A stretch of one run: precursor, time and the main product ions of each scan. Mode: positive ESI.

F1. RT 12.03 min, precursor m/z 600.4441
161.0597,"23"; 179.0703,"24"; 189.0549,"16";
207.0638,"28"; 225.0759,"100"; 226.0779,"14";
281.1375,"13"; 299.1485,"16"; 411.2745,"29";
412.2798,"15"; 433.2568,"24"; 493.2787,"12";
523.3985,"13"; 545.3822,"19"

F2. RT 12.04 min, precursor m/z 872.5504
298.1857,"8"; 303.1677,"8"; 326.1720,"11";
344.1844,"17"; 390.1929,"22"; 391.1902,"11";
507.3077,"10"; 559.2767,"8"; 605.3976,"8";
701.4398,"8"; 752.5032,"9"; 812.5305,"11";
813.5530,"18"; 872.5485,"100"

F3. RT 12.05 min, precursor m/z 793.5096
201.1089,"2"; 263.1341,"2"; 308.1420,"2";
310.1400,"3"; 313.2331,"2"; 323.1164,"1";
362.1566,"3"; 481.2795,"7"; 535.3234,"4";
536.3286,"3"; 681.3799,"5"; 682.3857,"3";
791.4977,"5"; 793.5074,"100"

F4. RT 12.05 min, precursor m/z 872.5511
326.1733,"13"; 344.1857,"12"; 354.1732,"6";
372.1767,"7"; 390.1905,"15"; 391.1896,"6";
408.2055,"4"; 760.4275,"4"; 812.5287,"19";
813.5459,"11"; 814.5596,"4"; 869.5860,"5";
870.5889,"4"; 872.5497,"100"

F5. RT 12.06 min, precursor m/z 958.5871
121.0717,"10"; 190.1309,"11"; 352.1936,"11";
370.2018,"10"; 398.1963,"18"; 416.1992,"14";
533.3090,"9"; 602.4459,"10"; 877.6057,"11";
898.5696,"11"; 899.6102,"11"; 954.6323,"11";
956.6208,"13"; 958.5877,"100"

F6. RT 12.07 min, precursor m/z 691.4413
189.0910,"7"; 205.0862,"24"; 223.0961,"10";
233.0805,"32"; 251.0919,"73"; 252.0973,"9";
269.1036,"11"; 516.3290,"7"; 628.4527,"10";
629.4564,"10"; 631.4217,"9"; 688.4743,"63";
689.4807,"35"; 691.4399,"100"

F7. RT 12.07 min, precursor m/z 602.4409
161.0591,"30"; 179.0701,"25"; 189.0547,"17";
197.0813,"12"; 207.0650,"45"; 225.0765,"100";
299.1509,"12"; 411.2739,"14"; 433.2558,"36";
490.3136,"12"; 493.2785,"13"; 545.3818,"36";
600.4245,"17"; 602.4395,"74"

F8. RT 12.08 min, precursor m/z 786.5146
122.0959,"7"; 272.1618,"8"; 282.1512,"11";
300.1579,"12"; 301.1611,"7"; 318.1699,"10";
346.1669,"15"; 347.1707,"6"; 365.1839,"7";
614.3666,"9"; 666.4656,"7"; 726.4904,"11";
727.5178,"16"; 786.5114,"100"

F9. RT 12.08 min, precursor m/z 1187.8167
225.0741,"3"; 600.4281,"3"; 602.4379,"12";
603.4400,"3"; 604.3019,"3"; 604.4348,"2";
605.4023,"100"; 606.4040,"36"; 607.4074,"11";
608.4120,"2"

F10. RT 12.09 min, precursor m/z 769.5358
305.1493,"12"; 317.2253,"15"; 333.1551,"12";
334.1623,"14"; 421.2541,"31"; 430.2862,"16";
477.3148,"16"; 478.3238,"12"; 602.4317,"14";
605.3893,"18"; 706.5457,"14"; 712.4626,"15";
765.5557,"13"; 769.5338,"100"

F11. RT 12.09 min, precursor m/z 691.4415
205.0862,"26"; 223.0961,"7"; 233.0812,"21";
251.0924,"64"; 269.1005,"13"; 308.1498,"10";
519.2917,"11"; 576.3510,"9"; 628.4535,"12";
631.4179,"13"; 632.4420,"11"; 688.4750,"94";
689.4775,"50"; 691.4379,"100"

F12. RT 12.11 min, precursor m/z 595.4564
163.1107,"10"; 190.1203,"11"; 192.1373,"13";
236.1327,"16"; 262.1052,"9"; 264.1235,"15";
338.1994,"13"; 339.2026,"14"; 392.2452,"10";
411.2704,"10"; 488.3014,"18"; 564.2744,"11";
593.3019,"15"; 595.4554,"100"

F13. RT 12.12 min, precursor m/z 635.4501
65.9029,"6"; 106.0738,"6"; 135.1184,"7";
149.1296,"8"; 161.1314,"7"; 175.1418,"10";
273.2592,"13"; 409.1688,"8"; 521.3076,"7";
523.3265,"7"; 631.5073,"13"; 632.5140,"17";
633.4337,"45"; 635.4487,"100"

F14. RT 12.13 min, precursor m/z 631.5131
121.1011,"16"; 149.1344,"17"; 191.1783,"24";
195.0612,"13"; 241.0750,"16"; 257.0605,"13";
259.0784,"15"; 273.2580,"24"; 348.2276,"13";
409.1811,"14"; 521.3088,"27"; 613.5004,"13";
629.4938,"37"; 631.5081,"100"

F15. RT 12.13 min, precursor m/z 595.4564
225.0758,"10"; 262.1102,"10"; 264.1227,"17";
282.1296,"13"; 313.1953,"18"; 338.1978,"11";
339.2022,"9"; 411.2758,"11"; 488.2955,"14";
564.2761,"12"; 565.2831,"14"; 592.3974,"13";
593.3085,"28"; 595.4545,"100"

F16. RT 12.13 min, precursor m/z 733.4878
207.0689,"10"; 235.0614,"10"; 236.1466,"9";
253.0700,"15"; 271.0807,"9"; 383.2035,"14";
449.2145,"11"; 561.3435,"37"; 561.3884,"11";
562.3427,"10"; 673.4697,"18"; 730.5261,"21";
731.5182,"22"; 733.4863,"100"

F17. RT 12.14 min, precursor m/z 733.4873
181.0516,"11"; 253.0686,"17"; 271.0824,"9";
279.0868,"10"; 383.2117,"15"; 449.2108,"18";
561.3358,"29"; 562.3448,"15"; 621.3568,"10";
673.4501,"9"; 674.4648,"13"; 730.5186,"22";
731.5319,"14"; 733.4854,"100"

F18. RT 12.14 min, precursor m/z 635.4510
119.0861,"7"; 149.1305,"8"; 171.1234,"7";
191.1803,"11"; 192.1859,"7"; 273.2536,"8";
409.1847,"14"; 521.3060,"19"; 523.3250,"14";
631.5130,"12"; 632.5096,"21"; 633.4340,"100";
633.5065,"17"; 635.4480,"89"

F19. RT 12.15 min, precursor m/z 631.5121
107.0881,"14"; 135.1178,"12"; 163.1472,"14";
169.0513,"13"; 191.1774,"36"; 203.1779,"20";
217.2029,"12"; 259.0895,"13"; 273.2593,"14";
323.2381,"17"; 521.3089,"22"; 523.3253,"22";
629.4953,"29"; 631.5082,"100"

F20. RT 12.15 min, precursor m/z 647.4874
145.1010,"6"; 152.0801,"6"; 197.0900,"7";
200.0973,"7"; 208.0578,"6"; 346.2789,"15";
369.2002,"9"; 372.2308,"6"; 390.2486,"7";
391.2496,"12"; 506.2079,"6"; 630.6294,"10";
645.4853,"7"; 647.4849,"100"

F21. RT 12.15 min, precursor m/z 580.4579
179.0685,"17"; 190.1231,"14"; 192.1396,"15";
207.0644,"34"; 225.0787,"31"; 264.1237,"100";
265.1317,"28"; 281.1378,"26"; 282.1323,"20";
337.1953,"21"; 338.1954,"47"; 339.1970,"15";
411.2749,"19"; 566.5320,"12"

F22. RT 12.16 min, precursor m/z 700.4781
228.1377,"5"; 256.1330,"6"; 274.1433,"8";
292.1536,"6"; 302.1369,"7"; 320.1490,"27";
321.1527,"5"; 416.2045,"5"; 528.3278,"17";
529.3303,"6"; 588.3490,"12"; 640.4536,"14";
641.4572,"9"; 700.4749,"100"

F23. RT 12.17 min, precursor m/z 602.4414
179.0706,"3"; 207.0649,"7"; 225.0761,"12";
321.1286,"4"; 378.1877,"7"; 411.2737,"3";
433.2555,"8"; 490.3116,"13"; 491.3160,"5";
493.2799,"4"; 545.3743,"3"; 546.3824,"4";
600.4224,"10"; 602.4380,"100"

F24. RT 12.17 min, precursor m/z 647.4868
94.0663,"6"; 145.1009,"7"; 206.0944,"7";
264.2736,"7"; 279.0814,"6"; 331.1874,"10";
390.2404,"13"; 391.2523,"7"; 614.4932,"7";
627.5875,"6"; 630.6161,"8"; 644.5501,"6";
645.4768,"10"; 647.4828,"100"

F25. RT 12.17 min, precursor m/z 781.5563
254.1529,"16"; 282.1480,"20"; 300.1604,"46";
318.1683,"36"; 328.1551,"27"; 346.1635,"100";
364.1770,"26"; 420.2376,"23"; 502.2379,"12";
614.3666,"22"; 666.4658,"15"; 705.5089,"12";
726.4879,"44"; 781.5466,"28"

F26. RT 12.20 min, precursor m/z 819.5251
146.1164,"54"; 203.1048,"14"; 305.1010,"8";
323.1120,"9"; 520.3701,"8"; 535.2431,"14";
647.3870,"14"; 700.4724,"11"; 705.4615,"9";
759.4985,"15"; 760.5056,"7"; 816.5532,"22";
817.5703,"26"; 819.5189,"100"

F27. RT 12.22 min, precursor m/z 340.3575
306.2010,"6"; 312.3257,"6"; 338.3361,"18";
340.3566,"100"

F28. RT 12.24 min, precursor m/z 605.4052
108.0829,"11"; 177.0561,"14"; 179.0713,"13";
207.0622,"14"; 225.0770,"36"; 251.2567,"10";
379.1976,"12"; 434.2502,"10"; 491.3217,"10";
493.2749,"10"; 545.3768,"25"; 602.4356,"29";
603.4548,"100"; 605.4053,"93"

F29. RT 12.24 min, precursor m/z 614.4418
118.1201,"6"; 173.1331,"6"; 211.1097,"5";
320.1534,"7"; 347.2213,"8"; 372.1795,"7";
390.1913,"15"; 390.2438,"5"; 391.1924,"5";
446.2507,"5"; 481.3437,"5"; 502.3135,"33";
503.3130,"13"; 614.4385,"100"

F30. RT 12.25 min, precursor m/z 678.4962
228.1381,"27"; 246.1473,"16"; 256.1316,"48";
274.1447,"41"; 292.1509,"27"; 302.1362,"30";
320.1490,"100"; 321.1481,"38"; 376.2144,"42";
394.2197,"19"; 506.3437,"41"; 507.3492,"18";
519.3602,"23"; 675.4832,"15"

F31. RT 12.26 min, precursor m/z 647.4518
262.2495,"2"; 264.2677,"3"; 297.0952,"3";
347.2183,"2"; 405.1893,"4"; 406.1908,"2";
423.1996,"10"; 424.2037,"3"; 517.3151,"3";
518.3222,"2"; 535.3229,"34"; 536.3271,"8";
537.3307,"2"; 647.4490,"100"

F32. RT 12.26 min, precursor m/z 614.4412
221.0449,"1"; 316.1094,"2"; 320.1616,"2";
372.1707,"2"; 390.1886,"6"; 391.1899,"3";
428.2380,"2"; 502.3136,"28"; 503.3145,"9";
504.3225,"3"; 558.3724,"3"; 593.3519,"2";
612.3615,"4"; 614.4402,"100"

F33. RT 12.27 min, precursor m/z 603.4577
177.0871,"6"; 179.0757,"9"; 253.0712,"6";
378.1905,"6"; 379.1930,"7"; 474.3247,"10";
479.3335,"8"; 489.2930,"6"; 490.3146,"12";
600.4318,"23"; 600.5662,"7"; 601.4445,"6";
601.5993,"6"; 603.4619,"100"

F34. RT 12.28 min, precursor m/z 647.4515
264.2648,"2"; 279.0891,"1"; 293.0615,"2";
311.0710,"2"; 347.2198,"3"; 362.1993,"2";
405.1876,"4"; 423.1981,"12"; 424.2001,"4";
535.3237,"25"; 536.3307,"9"; 630.6097,"2";
645.4770,"2"; 647.4497,"100"

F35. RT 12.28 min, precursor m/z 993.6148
146.1187,"2"; 159.1155,"2"; 207.2040,"2";
313.2354,"4"; 325.2038,"2"; 481.2737,"3";
483.2746,"2"; 591.2656,"2"; 681.3892,"2";
682.3949,"2"; 881.4915,"4"; 989.6652,"2";
989.8286,"2"; 993.6126,"100"

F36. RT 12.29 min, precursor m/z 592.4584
105.0673,"16"; 147.1179,"31"; 150.0897,"15";
175.1351,"16"; 202.1227,"28"; 204.1381,"69";
248.1243,"28"; 276.1221,"100"; 294.1334,"53";
311.2172,"21"; 350.1971,"97"; 589.5138,"40";
590.3926,"17"; 590.5217,"25"

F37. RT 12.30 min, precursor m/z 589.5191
121.0662,"17"; 147.1172,"10"; 150.0923,"10";
202.1215,"45"; 204.1391,"37"; 205.1439,"10";
248.1270,"11"; 266.1363,"11"; 276.1233,"100";
294.1342,"44"; 334.2391,"9"; 350.1941,"62";
351.1975,"18"; 589.5148,"20"

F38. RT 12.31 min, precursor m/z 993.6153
313.2325,"2"; 360.1758,"2"; 444.2043,"3";
447.2052,"2"; 448.1835,"2"; 463.3146,"2";
480.2617,"3"; 481.2749,"3"; 535.3276,"2";
681.3801,"4"; 735.4363,"2"; 990.6886,"2";
991.5887,"2"; 993.6138,"100"

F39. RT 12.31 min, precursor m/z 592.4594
105.0693,"14"; 121.0643,"23"; 147.1178,"32";
150.0920,"32"; 202.1224,"33"; 204.1382,"57";
248.1302,"35"; 276.1227,"100"; 294.1339,"54";
311.2234,"15"; 350.1974,"68"; 351.2012,"18";
589.5142,"35"; 590.5195,"24"

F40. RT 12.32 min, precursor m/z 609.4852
121.0663,"23"; 174.1302,"24"; 204.1369,"75";
205.1410,"17"; 248.1291,"26"; 276.1254,"68";
294.1319,"81"; 350.1957,"46"; 390.1887,"46";
406.2559,"31"; 502.3154,"100"; 553.3233,"16";
606.4707,"17"; 607.4806,"17"

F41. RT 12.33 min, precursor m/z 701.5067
109.0782,"6"; 256.1345,"7"; 274.1437,"10";
293.1634,"7"; 320.1499,"11"; 375.1913,"6";
376.1925,"6"; 431.2475,"8"; 459.3164,"10";
460.3172,"8"; 461.3379,"6"; 488.3005,"9";
589.3885,"12"; 701.5062,"100"

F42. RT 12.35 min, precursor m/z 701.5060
200.1422,"6"; 256.1320,"10"; 274.1446,"12";
275.1446,"7"; 293.1631,"6"; 302.1353,"9";
320.1510,"10"; 459.3183,"20"; 488.3041,"11";
528.3264,"7"; 589.3846,"11"; 590.3907,"9";
640.4652,"9"; 701.5075,"100"

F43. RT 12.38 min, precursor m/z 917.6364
311.1147,"6"; 333.0949,"7"; 351.1050,"17";
742.4509,"5"; 745.4880,"5"; 805.5079,"5";
855.5829,"4"; 857.6089,"13"; 858.6134,"6";
914.5981,"19"; 914.6642,"17"; 915.5956,"14";
915.6690,"12"; 917.6325,"100"

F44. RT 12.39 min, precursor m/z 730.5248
205.0849,"14"; 251.0910,"14"; 279.0901,"34";
297.0940,"13"; 449.2151,"19"; 561.3355,"48";
562.3435,"21"; 621.3550,"30"; 673.4647,"62";
727.5198,"13"; 727.5828,"14"; 727.6462,"18";
728.5048,"14"; 730.5219,"100"

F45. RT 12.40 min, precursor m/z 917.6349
287.0920,"5"; 333.0968,"10"; 351.1073,"16";
352.1104,"4"; 745.4778,"6"; 854.5712,"6";
857.6093,"9"; 858.6086,"11"; 859.6116,"4";
914.5930,"13"; 914.6651,"15"; 915.6124,"10";
915.6614,"12"; 917.6317,"100"

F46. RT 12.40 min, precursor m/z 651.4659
133.0967,"11"; 145.1049,"14"; 147.1153,"23";
315.1966,"29"; 347.2209,"100"; 348.2267,"26";
630.6295,"11"; 647.4579,"13"; 648.4496,"35";
648.5137,"13"; 649.3968,"12"; 649.4525,"19";
649.6000,"14"; 651.4690,"19"

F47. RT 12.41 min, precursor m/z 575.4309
107.0831,"8"; 145.1013,"7"; 147.1170,"10";
153.0506,"6"; 155.0731,"7"; 223.1387,"6";
255.1732,"9"; 297.1857,"9"; 315.1946,"10";
347.2209,"100"; 348.2235,"35"; 349.2294,"9";
560.5355,"11"; 573.4294,"10"

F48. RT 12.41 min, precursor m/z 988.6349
335.1559,"8"; 368.1836,"11"; 393.1528,"9";
433.2139,"7"; 446.1818,"12"; 450.2128,"7";
482.2637,"8"; 591.2548,"7"; 928.6122,"14";
929.6163,"10"; 985.6405,"16"; 985.7445,"9";
986.6285,"37"; 988.6328,"100"

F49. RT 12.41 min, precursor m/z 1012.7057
354.1733,"8"; 367.1385,"11"; 406.1849,"12";
407.1831,"12"; 428.1647,"11"; 436.1648,"8";
585.3994,"7"; 842.5553,"11"; 845.6143,"8";
952.6791,"10"; 1008.6010,"12"; 1009.5911,"23";
1010.6140,"18"; 1012.7037,"100"

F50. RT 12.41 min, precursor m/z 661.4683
260.1311,"19"; 278.1401,"21"; 290.2104,"18";
380.2048,"34"; 380.2428,"17"; 398.2133,"21";
440.2272,"25"; 446.3253,"20"; 467.3652,"17";
489.3613,"21"; 552.3475,"22"; 659.3737,"17";
659.4650,"24"; 661.4689,"100"

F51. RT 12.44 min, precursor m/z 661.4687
260.1275,"34"; 278.1361,"51"; 325.1501,"27";
334.2027,"50"; 336.2187,"48"; 380.1991,"28";
398.2198,"40"; 440.2292,"50"; 492.3400,"32";
552.3452,"68"; 553.3587,"29"; 659.4346,"32";
659.4476,"28"; 661.4639,"100"

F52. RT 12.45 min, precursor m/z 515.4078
155.1093,"6"; 169.0798,"8"; 193.1205,"58";
194.1221,"10"; 222.0406,"5"; 237.1093,"63";
238.1114,"16"; 240.1623,"6"; 325.8242,"5";
336.8107,"6"; 357.2784,"6"; 512.4991,"6";
513.5167,"6"; 515.4064,"100"

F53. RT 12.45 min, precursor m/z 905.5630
285.1161,"10"; 303.1235,"12"; 331.1143,"10";
349.1273,"28"; 350.1385,"14"; 607.2567,"12";
625.2603,"11"; 842.5753,"14"; 843.5768,"11";
845.5594,"10"; 901.5995,"14"; 902.5971,"70";
903.5895,"53"; 905.5567,"100"

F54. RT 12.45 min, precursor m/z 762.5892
288.1242,"12"; 336.2254,"14"; 392.2816,"13";
541.3086,"16"; 647.4465,"12"; 648.4478,"14";
650.4516,"20"; 651.4669,"12"; 705.5364,"24";
759.4937,"15"; 759.5708,"71"; 760.4882,"12";
760.5745,"39"; 762.5863,"100"

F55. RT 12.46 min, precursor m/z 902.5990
285.1098,"13"; 321.1321,"9"; 331.1187,"16";
349.1282,"19"; 367.1364,"9"; 388.1777,"15";
405.1892,"13"; 608.2609,"9"; 842.5779,"13";
845.5410,"14"; 847.5432,"9"; 899.5978,"25";
900.5958,"49"; 902.5959,"100"

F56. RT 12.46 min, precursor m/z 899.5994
349.1288,"33"; 349.1761,"17"; 351.1028,"20";
406.1840,"20"; 407.1783,"19"; 554.3394,"14";
605.2808,"15"; 625.2628,"26"; 839.5822,"29";
842.5779,"29"; 843.5820,"17"; 896.5971,"14";
896.6216,"14"; 899.5982,"100"

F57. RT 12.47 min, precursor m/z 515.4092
123.1195,"6"; 147.1144,"5"; 151.0932,"6";
193.1197,"81"; 194.1231,"14"; 197.0723,"5";
199.1530,"7"; 237.1104,"44"; 295.2410,"6";
397.3878,"8"; 453.7819,"6"; 498.4737,"6";
513.4086,"9"; 515.4060,"100"

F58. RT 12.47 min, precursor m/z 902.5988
285.1123,"8"; 303.1202,"10"; 331.1158,"8";
349.1264,"27"; 367.1365,"8"; 625.2538,"13";
839.5750,"17"; 840.5800,"8"; 842.5739,"12";
845.5325,"10"; 846.5421,"13"; 899.5967,"19";
900.5894,"37"; 902.5939,"100"

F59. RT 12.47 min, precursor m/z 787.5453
193.1318,"12"; 306.1307,"16"; 361.2076,"10";
379.2196,"11"; 435.2852,"8"; 593.4227,"11";
615.3995,"10"; 705.5398,"11"; 706.5518,"8";
727.5225,"26"; 728.5280,"13"; 784.1881,"9";
785.6224,"11"; 787.5432,"100"

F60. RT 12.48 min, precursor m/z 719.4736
193.0836,"7"; 247.0593,"6"; 265.0797,"5";
267.0864,"10"; 341.1587,"5"; 348.1382,"7";
480.2342,"5"; 607.3420,"7"; 609.3594,"6";
661.4702,"5"; 664.4100,"5"; 715.5130,"6";
717.5254,"5"; 719.4684,"100"

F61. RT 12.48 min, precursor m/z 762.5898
262.1468,"16"; 288.1225,"10"; 380.2006,"10";
493.3434,"10"; 494.3431,"11"; 536.3237,"11";
647.4456,"11"; 648.4445,"10"; 650.4615,"19";
705.5414,"17"; 759.5764,"42"; 760.5009,"11";
760.5755,"23"; 762.5874,"100"

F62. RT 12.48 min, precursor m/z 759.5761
262.1417,"11"; 380.2081,"10"; 392.2827,"16";
429.1957,"10"; 536.3227,"9"; 551.2613,"17";
606.4763,"12"; 647.4463,"17"; 705.5510,"9";
755.5222,"10"; 755.6206,"12"; 756.6614,"13";
757.5435,"20"; 759.5753,"100"

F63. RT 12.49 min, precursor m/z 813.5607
276.1465,"14"; 277.1564,"18"; 323.1048,"11";
516.2614,"14"; 562.2941,"11"; 601.4241,"18";
618.3520,"11"; 701.4366,"10"; 702.4359,"12";
753.5419,"16"; 810.5765,"24"; 811.5123,"12";
811.5974,"12"; 813.5618,"100"

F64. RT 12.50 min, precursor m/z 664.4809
260.1243,"8"; 278.1350,"16"; 324.1429,"10";
334.2020,"11"; 380.2069,"10"; 440.2274,"11";
441.2293,"8"; 492.3284,"13"; 510.3363,"7";
552.3556,"19"; 553.3550,"12"; 661.4628,"12";
662.4939,"20"; 664.4763,"100"

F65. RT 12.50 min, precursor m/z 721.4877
150.0888,"9"; 175.0739,"8"; 221.0813,"10";
223.0998,"8"; 267.0860,"33"; 285.0981,"15";
311.1160,"7"; 348.1417,"7"; 608.3541,"9";
609.3611,"9"; 662.4748,"9"; 717.6146,"7";
719.4672,"67"; 721.4846,"100"

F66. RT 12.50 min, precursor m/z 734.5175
146.1202,"11"; 330.1678,"10"; 432.2483,"9";
473.3775,"11"; 474.3774,"13"; 492.3261,"13";
562.3690,"11"; 600.8644,"9"; 622.3894,"13";
623.4105,"11"; 730.5239,"12"; 731.5212,"9";
732.5848,"11"; 734.5168,"100"

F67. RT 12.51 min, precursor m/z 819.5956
205.1164,"12"; 259.0940,"17"; 277.1532,"12";
305.1026,"21"; 323.1131,"26"; 324.1151,"16";
535.2603,"13"; 647.3706,"16"; 705.4521,"15";
707.4702,"16"; 759.4984,"15"; 816.5599,"50";
817.5724,"40"; 819.5921,"100"

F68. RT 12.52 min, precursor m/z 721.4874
175.0731,"9"; 221.0833,"22"; 249.0742,"10";
265.0711,"17"; 267.0872,"39"; 268.0908,"14";
285.0987,"9"; 335.2206,"9"; 549.3442,"12";
607.3427,"12"; 661.4645,"26"; 663.4565,"9";
719.4711,"100"; 721.4844,"95"

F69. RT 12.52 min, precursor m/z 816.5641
237.1126,"14"; 259.0964,"15"; 283.1219,"13";
305.1027,"22"; 306.1033,"12"; 323.1123,"40";
324.1147,"17"; 647.3727,"17"; 706.4638,"13";
759.4995,"20"; 760.5046,"21"; 813.5627,"55";
814.5584,"43"; 816.5595,"100"

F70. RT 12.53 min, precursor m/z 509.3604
135.1105,"5"; 262.2567,"4"; 263.2631,"4";
285.1106,"4"; 294.2787,"6"; 324.2034,"4";
397.2318,"14"; 398.2391,"6"; 469.3292,"14";
470.3268,"10"; 490.4720,"5"; 492.4778,"5";
507.4039,"4"; 509.3590,"100"

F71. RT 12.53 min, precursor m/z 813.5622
203.1060,"12"; 280.1606,"14"; 283.1210,"11";
323.1093,"24"; 362.1606,"13"; 601.4402,"12";
644.4159,"11"; 702.4106,"11"; 704.4301,"11";
753.5347,"19"; 754.5250,"12"; 810.5848,"19";
810.6696,"11"; 813.5551,"100"

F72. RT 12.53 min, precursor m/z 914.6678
287.0855,"30"; 305.1010,"35"; 351.1080,"99";
352.1105,"35"; 391.2846,"21"; 481.2250,"31";
745.4786,"26"; 746.4865,"24"; 806.5052,"26";
857.6085,"94"; 858.6150,"23"; 911.6042,"27";
912.6525,"35"; 914.6708,"100"

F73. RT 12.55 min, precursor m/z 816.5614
259.0990,"9"; 277.1067,"16"; 283.1158,"12";
305.1018,"39"; 306.1079,"10"; 323.1147,"29";
647.3771,"14"; 704.4306,"16"; 754.5367,"19";
756.5382,"9"; 759.5049,"24"; 813.5605,"41";
814.5570,"36"; 816.5605,"100"

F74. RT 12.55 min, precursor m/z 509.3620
151.0726,"7"; 215.1049,"14"; 262.2511,"11";
286.1122,"7"; 397.2349,"15"; 463.2484,"6";
466.3899,"8"; 469.3294,"14"; 470.3344,"13";
490.4689,"9"; 492.4947,"7"; 506.4122,"7";
507.4687,"7"; 509.3579,"100"

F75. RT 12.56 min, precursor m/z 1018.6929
146.1168,"14"; 303.1248,"25"; 321.1251,"16";
349.1268,"57"; 367.1441,"23"; 368.1383,"14";
370.1642,"16"; 388.1802,"14"; 406.1886,"15";
846.5358,"15"; 1014.7206,"66"; 1015.7267,"95";
1016.7327,"27"; 1018.6920,"100"

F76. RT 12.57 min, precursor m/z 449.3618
141.1685,"6"; 149.0229,"11"; 353.4062,"7";
440.3661,"7"; 449.3600,"100"

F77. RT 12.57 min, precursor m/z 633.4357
134.0980,"6"; 163.1504,"7"; 284.2628,"8";
303.1988,"8"; 312.2917,"11"; 391.1729,"10";
409.1844,"8"; 410.1861,"8"; 521.3050,"14";
522.3107,"8"; 577.3583,"7"; 631.4412,"16";
631.4999,"13"; 633.4300,"100"

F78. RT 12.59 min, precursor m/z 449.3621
121.0301,"3"; 149.0216,"11"; 243.1181,"3";
335.7462,"3"; 435.2358,"3"; 443.0244,"3";
447.3404,"8"; 449.3590,"100"

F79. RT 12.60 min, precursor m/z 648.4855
188.1070,"13"; 190.1224,"25"; 217.1232,"10";
245.1186,"15"; 258.1485,"10"; 286.1424,"31";
297.1071,"12"; 361.2233,"10"; 378.2300,"12";
379.2223,"15"; 406.2220,"16"; 629.4720,"12";
645.5002,"12"; 648.4825,"100"

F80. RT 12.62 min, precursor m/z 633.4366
195.0655,"5"; 240.0558,"4"; 241.0718,"6";
284.2606,"11"; 285.2534,"4"; 409.1825,"10";
411.1940,"7"; 466.2373,"4"; 521.3101,"29";
522.3166,"6"; 523.3242,"17"; 524.3276,"8";
631.4283,"7"; 633.4336,"100"

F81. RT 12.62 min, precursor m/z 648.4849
176.1092,"10"; 190.1227,"23"; 226.1215,"11";
244.1319,"11"; 268.1350,"10"; 276.1567,"10";
286.1441,"26"; 369.2017,"9"; 378.2274,"15";
379.2334,"17"; 406.2233,"20"; 407.2238,"13";
518.3408,"10"; 648.4833,"100"

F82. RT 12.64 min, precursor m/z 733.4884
207.0999,"4"; 235.0958,"5"; 251.0885,"4";
279.0875,"10"; 450.2226,"3"; 509.2394,"4";
561.3389,"6"; 621.3572,"9"; 622.3685,"4";
673.4648,"6"; 674.4719,"4"; 730.5269,"5";
731.5235,"3"; 733.4869,"100"

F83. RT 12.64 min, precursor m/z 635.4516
284.2580,"5"; 312.2929,"2"; 353.2250,"2";
393.1866,"2"; 394.1956,"2"; 409.1872,"2";
411.1979,"4"; 412.1942,"3"; 521.3075,"8";
522.3129,"3"; 523.3217,"10"; 524.3245,"4";
633.4349,"21"; 635.4489,"100"

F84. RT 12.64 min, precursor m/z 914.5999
287.0920,"7"; 305.1030,"15"; 326.1808,"7";
333.0972,"27"; 351.1069,"20"; 418.1850,"8";
419.1921,"9"; 854.5763,"9"; 855.5773,"14";
857.6085,"18"; 858.6091,"11"; 911.6544,"8";
912.6615,"14"; 914.5936,"100"

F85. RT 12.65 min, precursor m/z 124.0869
89.1218,"9"; 105.9537,"10"; 106.0647,"5";
107.0719,"28"; 108.0728,"13"; 121.0870,"9";
122.0954,"100"; 124.0863,"37"

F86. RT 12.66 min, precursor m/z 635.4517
108.0816,"4"; 353.2294,"6"; 393.1953,"3";
409.1825,"5"; 411.1985,"5"; 521.3071,"9";
522.1220,"3"; 522.3123,"3"; 523.3160,"14";
524.3267,"4"; 632.5827,"3"; 633.4362,"45";
633.6022,"3"; 635.4498,"100"

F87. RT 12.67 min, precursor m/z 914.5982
311.1182,"5"; 351.1075,"10"; 372.1810,"5";
378.1872,"8"; 400.1735,"10"; 418.1837,"13";
419.1865,"7"; 805.4972,"5"; 854.5743,"14";
855.5780,"9"; 857.6085,"8"; 911.6589,"6";
912.6637,"7"; 914.5945,"100"

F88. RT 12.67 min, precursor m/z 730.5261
207.1025,"29"; 217.0862,"17"; 233.0813,"17";
235.0972,"21"; 251.0894,"17"; 261.0755,"25";
279.0860,"100"; 297.0955,"24"; 561.3382,"28";
618.4017,"17"; 621.3593,"23"; 673.4631,"65";
728.5154,"18"; 730.5204,"55"

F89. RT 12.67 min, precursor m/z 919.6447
311.1145,"9"; 333.0988,"10"; 351.1078,"16";
360.1745,"11"; 418.1872,"9"; 745.4858,"13";
855.5935,"9"; 856.5991,"10"; 857.6068,"11";
858.6093,"8"; 915.5994,"47"; 916.6093,"59";
917.6254,"100"; 919.6432,"37"

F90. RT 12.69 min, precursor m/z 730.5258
207.1012,"30"; 233.0787,"17"; 261.0745,"21";
279.0864,"100"; 280.0876,"19"; 297.0954,"40";
353.1600,"15"; 561.3358,"32"; 562.3422,"17";
621.3605,"22"; 673.4640,"53"; 674.4654,"22";
728.5103,"16"; 730.5223,"67"

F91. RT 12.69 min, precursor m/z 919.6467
287.0825,"7"; 333.0944,"7"; 351.1071,"24";
360.1799,"11"; 378.1926,"14"; 419.1916,"7";
579.2587,"8"; 856.5912,"14"; 857.6008,"22";
858.5910,"7"; 915.5971,"54"; 916.6093,"93";
917.6218,"100"; 919.6414,"36"

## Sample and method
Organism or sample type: Cyanobacteria
Acquired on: maXis
Study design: A crude extract library of field-collected marine cyanobacteria from Panama and the Red Sea, profiled by LC-MS/MS for natural product discovery. Each run is a different field collection, with no designed comparison between groups.
Preparation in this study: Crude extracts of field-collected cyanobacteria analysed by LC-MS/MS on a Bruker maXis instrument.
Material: field-collected marine cyanobacteria crude extract
Method: maXis LC-MS/MS
Project: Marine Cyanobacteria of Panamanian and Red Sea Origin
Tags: cyanobacteria
MassIVE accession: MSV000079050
